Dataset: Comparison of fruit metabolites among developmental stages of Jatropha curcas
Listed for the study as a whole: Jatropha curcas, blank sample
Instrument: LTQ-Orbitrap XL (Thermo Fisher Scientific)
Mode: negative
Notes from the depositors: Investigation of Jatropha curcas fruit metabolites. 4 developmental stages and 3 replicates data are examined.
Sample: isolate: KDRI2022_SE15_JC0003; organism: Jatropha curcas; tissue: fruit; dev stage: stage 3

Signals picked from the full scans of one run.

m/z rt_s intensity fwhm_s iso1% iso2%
530.160 495 8.4e4 55 - -
277.023 495 7.1e4 51 - -
577.093 495 7.0e4 11 - -
381.103 497 7.6e4 28 - -
865.295 499 1.5e5 55 - -
220.054 499 9.2e4 34 - -
204.023 500 1.6e5 30 - -
395.011 500 9.4e4 28 - -
523.157 500 9.1e4 21 - -
208.063 502 9.9e4 60 - -
742.066 504 2.2e5 25 35 -
188.056 504 7.7e4 18 - -
577.071 504 6.6e4 33 - -
353.108 506 3.2e5 32 - -
384.078 506 2.2e5 55 - -
331.066 506 1.7e5 47 - -
393.014 506 1.6e5 30 - -
325.077 506 1.1e5 23 - -
179.052 506 9.3e4 21 - -
386.075 506 8.2e4 46 - -
145.014 508 7.1e5 37 4 -
401.021 508 6.0e5 60 19 17
225.065 508 3.2e5 16 - -
522.153 508 3.1e5 32 - -
225.056 508 2.1e5 23 - -
171.030 508 1.6e5 34 - -
1319.647 508 1.3e5 46 81 83
1180.433 508 7.6e4 44 - -
446.068 508 7.3e4 37 - -
568.070 509 7.4e5 53 27 -
962.496 509 1.8e5 56 - -
833.356 509 1.2e5 46 - -
441.930 509 9.8e4 32 - -
699.217 509 8.2e4 40 - -
835.353 509 7.6e4 54 - -
1178.427 513 3.7e5 60 - -
1448.787 513 1.8e5 58 - -
351.092 513 9.0e4 16 - -
1049.287 515 1.1e5 54 - -
199.066 515 7.5e4 7 - -
242.051 516 1.3e5 35 - -
112.985 516 1.2e5 30 - -
128.959 518 2.1e5 49 - -
442.924 518 2.0e5 53 - -
304.112 518 1.7e5 54 25 -
322.122 518 1.1e5 49 - -
416.089 518 6.6e4 46 - -
570.067 520 4.8e5 55 27 -
438.930 520 3.8e5 54 17 -
395.110 520 1.9e5 61 - -
1449.790 520 1.6e5 54 51 20
432.062 520 9.3e4 49 - -
446.078 520 7.8e4 53 - -
396.102 520 6.7e4 41 - -
133.050 522 2.7e5 19 - -
698.213 522 2.5e5 56 - -
1179.430 523 1.8e5 101 - -
313.113 523 7.8e4 16 - -
411.097 523 6.9e4 49 - -
269.087 529 4.2e5 14 12 -
578.084 530 7.1e4 21 - -
289.936 534 7.4e4 12 - -
288.986 536 2.2e5 22 - -
179.052 536 6.6e4 12 - -
191.015 537 1.5e5 15 - -
191.025 537 1.5e5 19 - -
191.023 537 1.4e5 24 - -
191.023 537 1.4e5 15 - -
523.092 537 1.2e5 20 - -
129.019 539 5.5e5 24 6 -
806.417 539 1.8e5 24 - -
191.014 539 7.3e4 26 - -
421.001 541 7.0e5 19 13 7
405.028 541 4.7e5 17 14 -
173.009 541 2.3e5 24 - -
613.027 541 2.2e5 15 22 -
407.004 541 2.2e5 20 14 -
597.054 541 1.3e5 12 - -
435.957 541 1.3e5 20 - -
533.134 541 1.2e5 20 - -
628.991 541 8.4e4 12 - -
599.030 542 1.1e5 15 - -
627.983 542 9.2e4 17 - -
436.965 542 8.3e4 19 - -
234.983 542 7.4e4 29 - -
997.440 542 7.4e4 10 39 -
805.414 544 4.0e5 24 - -
274.980 544 9.6e4 34 - -
259.006 544 8.3e4 36 - -
191.016 546 1.5e5 12 - -
577.310 546 7.2e4 19 - -
179.053 547 8.0e4 14 - -
147.030 551 1.6e5 31 - -
865.295 556 9.9e4 33 - -
225.065 558 2.5e5 35 - -
1449.789 558 1.5e5 31 - -
269.051 558 1.4e5 26 - -
441.931 558 8.2e4 28 - -
140.986 558 7.2e4 25 - -
188.056 561 7.5e4 19 - -
